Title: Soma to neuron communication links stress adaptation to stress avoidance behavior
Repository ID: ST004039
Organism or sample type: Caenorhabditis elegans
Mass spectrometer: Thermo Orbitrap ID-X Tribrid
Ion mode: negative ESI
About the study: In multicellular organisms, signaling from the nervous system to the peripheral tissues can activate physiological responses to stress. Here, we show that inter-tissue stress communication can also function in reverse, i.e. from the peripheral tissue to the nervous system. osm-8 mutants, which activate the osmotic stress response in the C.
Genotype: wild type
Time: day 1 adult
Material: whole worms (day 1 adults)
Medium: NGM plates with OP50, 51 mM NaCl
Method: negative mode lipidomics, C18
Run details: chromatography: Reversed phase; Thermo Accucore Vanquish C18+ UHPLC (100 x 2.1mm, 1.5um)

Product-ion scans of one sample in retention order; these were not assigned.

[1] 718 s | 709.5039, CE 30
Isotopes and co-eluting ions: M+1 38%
112.008:83 271.482:100 287.336:97

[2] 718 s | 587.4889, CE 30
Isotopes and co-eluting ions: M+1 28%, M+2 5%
63.657:79 95.044:84 132.966:83 194.484:94 407.157:100

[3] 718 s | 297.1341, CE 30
106.993:100

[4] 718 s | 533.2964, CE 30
59.014:100 65.093:50 133.839:50 264.095:46

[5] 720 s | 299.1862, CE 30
51.902:34 55.903:35 59.014:79 72.087:36 87.009:41 91.943:35 113.060:41 299.188:100

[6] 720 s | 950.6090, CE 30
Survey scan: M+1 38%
141.017:100 218.831:8 594.751:8 824.360:11

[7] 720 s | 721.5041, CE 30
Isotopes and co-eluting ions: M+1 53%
78.960:29 179.155:31 196.213:36 277.218:100

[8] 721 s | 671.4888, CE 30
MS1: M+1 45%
181.078:100 242.190:78 372.789:81 416.842:94

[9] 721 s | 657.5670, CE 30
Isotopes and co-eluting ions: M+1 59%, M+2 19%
71.873:100 354.610:100

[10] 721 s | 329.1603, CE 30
59.014:87 87.009:34 279.707:30 329.163:100

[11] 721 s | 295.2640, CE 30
59.094:14 59.832:13 295.266:100

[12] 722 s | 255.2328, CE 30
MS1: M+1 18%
255.085:1 255.162:1 255.197:11 255.232:100 255.259:2

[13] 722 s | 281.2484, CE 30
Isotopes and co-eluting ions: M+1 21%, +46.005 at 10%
71.606:2 281.249:100

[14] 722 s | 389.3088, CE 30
59.014:100 140.871:5 171.975:6 333.741:5

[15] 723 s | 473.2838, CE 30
59.014:23 87.009:11 143.073:8 400.292:8 428.113:7 473.281:100

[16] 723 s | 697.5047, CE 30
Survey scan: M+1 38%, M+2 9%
128.093:87 145.897:87 485.873:100 678.147:87

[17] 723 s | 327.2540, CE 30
59.014:57 110.011:26 327.257:100

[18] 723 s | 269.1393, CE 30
205.829:100

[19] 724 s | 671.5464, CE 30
75.871:100 91.587:90 251.236:85 440.334:94

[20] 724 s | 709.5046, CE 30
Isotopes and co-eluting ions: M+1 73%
99.859:92 101.946:92 184.971:100 274.266:91 316.190:95

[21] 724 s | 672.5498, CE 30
190.171:93 241.260:80 414.176:100

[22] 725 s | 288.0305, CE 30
52.912:3 59.014:100 185.962:4 188.979:3 203.974:13 227.973:14

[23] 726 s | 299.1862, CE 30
59.014:65 295.370:33 299.189:100

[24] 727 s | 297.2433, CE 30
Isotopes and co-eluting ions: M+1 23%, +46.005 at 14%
54.080:4 297.244:100

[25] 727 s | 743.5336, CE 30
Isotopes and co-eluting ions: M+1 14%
119.153:3 140.012:6 148.044:4 267.233:73 268.236:58 279.197:4 279.233:61 280.236:100 280.273:4 281.242:88 282.251:58 283.255:21 284.259:6 299.169:4 318.348:4 480.303:5 743.539:28

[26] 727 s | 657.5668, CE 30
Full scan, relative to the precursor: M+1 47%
90.460:100 130.752:88

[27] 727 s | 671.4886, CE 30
73.935:92 357.183:100 433.364:82 581.353:91

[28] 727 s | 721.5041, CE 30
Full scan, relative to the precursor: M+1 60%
155.286:91 301.216:90 387.248:94 417.522:100 719.604:86

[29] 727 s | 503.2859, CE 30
59.014:100 82.964:34 113.061:40 294.345:31 347.850:34

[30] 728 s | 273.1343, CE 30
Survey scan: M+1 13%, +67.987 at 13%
56.085:21 59.014:100 71.959:22 87.009:58 143.072:22 166.031:20 213.077:84 273.136:74

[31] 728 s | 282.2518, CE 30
64.901:7 66.972:7 104.974:6 282.251:100

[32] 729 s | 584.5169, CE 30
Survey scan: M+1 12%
61.988:100 72.977:16 109.088:16 525.498:34

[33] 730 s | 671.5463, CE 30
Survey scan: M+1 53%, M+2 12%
339.842:85 367.663:100 429.669:99

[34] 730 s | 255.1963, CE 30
255.123:1 255.197:13 255.232:100 255.261:2

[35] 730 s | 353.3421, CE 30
126.002:16 295.887:17 353.346:100

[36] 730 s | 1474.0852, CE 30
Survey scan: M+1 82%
241.217:44 279.233:50 281.248:100 351.064:6 702.511:29 740.530:13

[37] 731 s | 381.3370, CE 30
59.147:13 63.548:14 81.796:15 96.108:13 134.545:13 156.757:17 381.341:100

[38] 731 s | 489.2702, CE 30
59.014:100 81.103:37 87.009:48 113.061:39 138.032:38 233.781:46 423.668:41 489.277:52

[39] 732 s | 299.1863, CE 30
59.014:77 87.009:49 164.060:28 188.240:35 239.884:29 299.191:100

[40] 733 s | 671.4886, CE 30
86.305:93 116.372:80 121.716:74 141.435:92 155.333:79 214.801:100 224.937:86
